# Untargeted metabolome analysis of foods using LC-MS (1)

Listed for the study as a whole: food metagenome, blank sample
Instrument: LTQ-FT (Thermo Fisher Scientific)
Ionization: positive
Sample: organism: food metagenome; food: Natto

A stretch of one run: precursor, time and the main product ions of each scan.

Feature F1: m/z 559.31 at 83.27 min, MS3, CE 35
- Top (> 50 %): 335.2731
- Mid (5–20 %): 261.3790, 317.3770, 415.1050, 541.2504
- Low (≤ 5 %): 225.0932, 243.3611, 281.3158, 297.0908, 299.2060, 337.6511, 405.2130

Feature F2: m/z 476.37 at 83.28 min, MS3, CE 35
- Top (> 50 %): 417.3157

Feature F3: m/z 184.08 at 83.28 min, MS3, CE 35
- Top (> 50 %): 85.8572
- High (20–50 %): 125.0868
- Mid (5–20 %): 166.2548

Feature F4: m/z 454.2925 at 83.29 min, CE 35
- Top (> 50 %): 313.2793
- Mid (5–20 %): 436.2678

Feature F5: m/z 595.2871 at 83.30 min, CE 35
- Top (> 50 %): 335.2222, 577.3708, 578.2519
- Mid (5–20 %): 262.1788, 270.1709, 317.3375, 331.1523, 336.3131, 358.1957, 361.2051, 399.4191, 508.3215, 533.3608, 558.3370, 584.5881
- Low (≤ 5 %): 281.2327, 297.1587, 411.3702, 434.4073, 449.3617, 513.2521, 514.2455, 523.8597, 549.7795, 560.2067, 572.8204

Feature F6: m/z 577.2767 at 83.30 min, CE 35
- Top (> 50 %): 335.3000, 559.3012
- High (20–50 %): 336.2761, 415.2468, 560.3199
- Mid (5–20 %): 243.1284, 261.3072, 317.2265, 318.3180, 416.4009
- Low (≤ 5 %): 299.2277, 423.3620

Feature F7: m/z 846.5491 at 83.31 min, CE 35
- Top (> 50 %): 798.8901, 799.5864, 827.9468, 828.5834
- High (20–50 %): 613.7524, 658.4484, 688.6371, 728.4680, 758.4681, 794.7278, 800.6651, 809.8496
- Mid (5–20 %): 357.1983, 461.2855, 501.6569, 570.6272, 626.8461, 653.2534, 684.4767, 685.5895, 712.6129, 740.6207, 772.7308, 784.4315, 787.7929, 811.3083, 812.5521, 819.8526

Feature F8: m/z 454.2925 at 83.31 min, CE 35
- Top (> 50 %): 313.3016, 314.2914
- Mid (5–20 %): 436.1973, 437.2395

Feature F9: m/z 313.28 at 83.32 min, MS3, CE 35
- Top (> 50 %): 239.1980, 257.2979
- High (20–50 %): 109.0409, 136.9629
- Mid (5–20 %): 95.0451, 96.9593, 123.0261, 139.0112, 151.0098, 221.1820
- Low (≤ 5 %): 111.0208, 113.0112, 117.0005, 125.0420, 135.1921, 145.0206, 165.0423, 171.0785, 187.1624, 201.0616, 297.5078

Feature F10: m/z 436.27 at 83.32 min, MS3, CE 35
- Top (> 50 %): 393.2799
- Low (≤ 5 %): 166.7091

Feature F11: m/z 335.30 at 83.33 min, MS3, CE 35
- Top (> 50 %): 261.2451, 317.2867
- High (20–50 %): 243.3286
- Mid (5–20 %): 159.1686, 163.1114, 173.0151, 201.0455, 217.2856, 279.3769, 289.1658, 291.3365, 299.2502
- Low (≤ 5 %): 121.1286, 131.0774, 133.0474, 137.0924, 144.9948, 161.1352, 175.0730, 177.2617, 187.0259, 189.2597, 197.2959, 199.2550, 215.1703, 235.1432, 277.1866, 281.2780

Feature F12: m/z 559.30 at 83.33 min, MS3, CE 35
- Top (> 50 %): 335.4315
- High (20–50 %): 317.2497
- Mid (5–20 %): 261.2718, 299.1301
- Low (≤ 5 %): 213.1836, 275.2229, 281.4567, 519.4214

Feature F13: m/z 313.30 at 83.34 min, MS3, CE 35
- Top (> 50 %): 257.3466
- High (20–50 %): 239.1310
- Mid (5–20 %): 94.9460, 96.9169, 108.9563, 116.9961, 122.9720, 125.0996, 137.0467, 151.1112, 165.1877, 221.2048
- Low (≤ 5 %): 102.7815, 157.0306, 191.2374, 201.1711, 219.5366, 255.0312

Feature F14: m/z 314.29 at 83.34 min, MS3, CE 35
- Top (> 50 %): 258.3326
- High (20–50 %): 124.0657, 138.1171, 240.0913, 257.2985
- Mid (5–20 %): 93.1096, 95.0947, 98.0083, 108.4496, 109.9587, 110.9939, 117.0478, 121.9540, 126.0080, 137.0959, 140.0862, 150.9920, 166.2834, 222.0652, 238.9883
- Low (≤ 5 %): 97.1023, 109.1418, 112.0841, 135.2410, 181.0955, 199.5524, 215.1147, 237.2874

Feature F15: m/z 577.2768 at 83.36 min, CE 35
- Top (> 50 %): 335.2927, 559.2974
- High (20–50 %): 317.1909, 336.2585, 560.3742
- Mid (5–20 %): 243.2305, 261.2287, 318.2937, 415.2421, 416.2729, 423.4444
- Low (≤ 5 %): 244.2237, 262.1378, 299.2739

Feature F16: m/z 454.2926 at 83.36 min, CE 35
- Top (> 50 %): 313.3149
- High (20–50 %): 314.2834
- Mid (5–20 %): 436.1811
- Low (≤ 5 %): 437.3455

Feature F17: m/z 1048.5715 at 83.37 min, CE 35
- Top (> 50 %): 482.4601, 758.4169, 901.2428, 918.2435, 975.6763, 1030.2944
- High (20–50 %): 695.2435, 842.2565, 934.4417, 942.9510, 944.7811, 1002.7546, 1032.2256
- Mid (5–20 %): 450.3837, 584.0612, 661.7297, 814.3293, 1005.4075, 1029.2729

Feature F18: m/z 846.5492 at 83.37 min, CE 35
- Top (> 50 %): 799.5390, 800.5146, 828.5520
- High (20–50 %): 688.5336, 728.5187, 810.6451, 812.2042, 827.6476
- Mid (5–20 %): 497.5281, 538.9484, 583.2997, 584.1392, 620.1346, 634.6715, 662.5067, 690.6825, 692.9302, 702.6004, 707.0891, 715.7822, 723.8415, 729.6218, 732.5914, 746.4194, 770.2991, 773.1998, 778.9040, 796.7703

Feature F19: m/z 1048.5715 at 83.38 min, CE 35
- Top (> 50 %): 595.1713, 686.5074, 718.2480, 719.6389, 723.3225, 792.7926, 928.5745, 935.7722
- High (20–50 %): 637.5788, 789.1564, 900.9658, 916.5038
- Mid (5–20 %): 660.3713, 685.3770, 716.2502, 736.7659, 776.6940

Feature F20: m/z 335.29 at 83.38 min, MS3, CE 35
- Top (> 50 %): 317.3560
- High (20–50 %): 243.2748, 279.4021
- Mid (5–20 %): 147.0745, 161.0102, 175.2749, 199.2927, 247.5204, 261.2964, 271.4206, 277.2076, 291.2181, 299.2198
- Low (≤ 5 %): 133.2164, 145.0217, 149.0778, 155.0533, 163.1583, 172.9659, 185.1567, 189.2312, 197.0067, 213.2972, 223.1715, 225.3851, 233.1723, 245.0754, 259.3307

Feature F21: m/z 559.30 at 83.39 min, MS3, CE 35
- Top (> 50 %): 335.3430
- High (20–50 %): 317.3228
- Mid (5–20 %): 243.2607, 261.2935, 299.3876
- Low (≤ 5 %): 173.2909, 235.2705, 281.3569, 405.4801, 518.1594, 541.5273

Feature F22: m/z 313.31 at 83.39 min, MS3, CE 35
- Top (> 50 %): 257.2107
- High (20–50 %): 109.0693, 123.0910, 239.1322
- Mid (5–20 %): 94.9764, 97.0065, 137.1006, 138.9428, 151.0778, 221.2916
- Low (≤ 5 %): 98.9854, 111.0145, 121.0207, 125.0976, 126.7813, 159.1662, 164.6533, 165.2559, 173.0338, 181.1502, 187.2235

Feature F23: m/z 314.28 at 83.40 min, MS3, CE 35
- Top (> 50 %): 258.1916
- High (20–50 %): 109.0807, 239.2003, 240.1409, 257.1905
- Mid (5–20 %): 95.0787, 102.9568, 109.9926, 112.8647, 123.1932, 124.2742, 125.9510, 137.0181, 152.0321, 155.9136, 164.1715, 166.0035, 187.2979, 202.1039, 221.2622, 221.9484
- Low (≤ 5 %): 93.1548, 96.1530, 97.1675, 141.0301, 153.1722, 178.1711, 220.3683

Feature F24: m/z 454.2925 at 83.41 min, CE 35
- Top (> 50 %): 314.3474
- High (20–50 %): 313.3669
- Mid (5–20 %): 437.2386

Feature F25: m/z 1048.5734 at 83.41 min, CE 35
- Top (> 50 %): 709.6123, 845.5927, 863.3960, 923.2129, 1030.7391
- High (20–50 %): 348.2736, 479.5058, 543.3638, 604.3895, 690.3505, 711.2889, 742.8322, 745.8200, 760.2499, 793.7290, 803.5553, 804.7003, 822.7908, 837.2621, 905.2755, 1003.5082, 1020.8634
- Mid (5–20 %): 621.5988, 714.5672, 929.9222, 950.8650, 963.5029, 998.9657

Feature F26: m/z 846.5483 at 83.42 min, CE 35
- Top (> 50 %): 799.6517, 800.5182, 828.5550
- High (20–50 %): 686.3190, 704.8492, 728.5831, 810.6234, 811.5123, 812.6048, 827.5922
- Mid (5–20 %): 436.2410, 578.3397, 582.6800, 590.4551, 660.2579, 683.8187, 688.3804, 706.2047, 712.6536, 716.3328, 747.4068, 755.2227, 757.2253, 769.5798, 777.7968, 792.7200, 796.5812, 809.4969

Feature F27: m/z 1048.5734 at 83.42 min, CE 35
- Top (> 50 %): 391.0380, 851.6022, 962.5540, 1030.5034, 1032.2485
- High (20–50 %): 363.0559, 395.0622, 595.1373, 650.5598, 667.2913, 718.5580, 804.4734, 847.9840, 874.5874, 936.7594, 960.5942, 1031.1871
- Mid (5–20 %): 406.1430, 451.5366, 635.2784, 785.3309, 787.6262, 803.4946, 818.5874, 917.8026, 967.7415, 986.7539, 1002.5146

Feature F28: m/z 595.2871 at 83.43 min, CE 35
- Top (> 50 %): 579.3057
- High (20–50 %): 337.3801, 369.4514, 525.1879, 561.6533
- Mid (5–20 %): 281.3187, 317.2433, 318.0032, 335.4149, 357.1437, 406.8239, 413.7672, 418.3659, 434.5288, 435.4638, 484.4939, 486.4511, 493.0386, 495.5184, 506.4171, 513.4321, 536.6443, 537.5834, 557.6807, 566.2043, 578.6630, 580.6808, 587.5080

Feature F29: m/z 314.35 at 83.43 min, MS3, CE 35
- Top (> 50 %): 240.0555, 258.2626
- Mid (5–20 %): 94.9656, 96.0964, 98.8746, 109.0360, 109.9426, 123.0769, 124.1592, 134.9186, 138.0671, 145.9826, 166.2277, 237.2408, 238.7246, 252.2111, 257.3353, 298.8839
- Low (≤ 5 %): 92.1589, 97.1444, 111.9707, 121.1129, 151.0457, 165.3146, 187.4271, 220.3380, 222.0775, 240.6807

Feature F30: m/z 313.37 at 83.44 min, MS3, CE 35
- Top (> 50 %): 257.2850
- High (20–50 %): 109.0153, 123.0060, 239.0506
- Mid (5–20 %): 95.0227, 136.9571, 150.8105, 173.2008
- Low (≤ 5 %): 96.9482, 110.9914, 121.0494, 124.9415, 126.9896, 151.5571, 165.1125, 177.1038, 215.0512, 221.1342
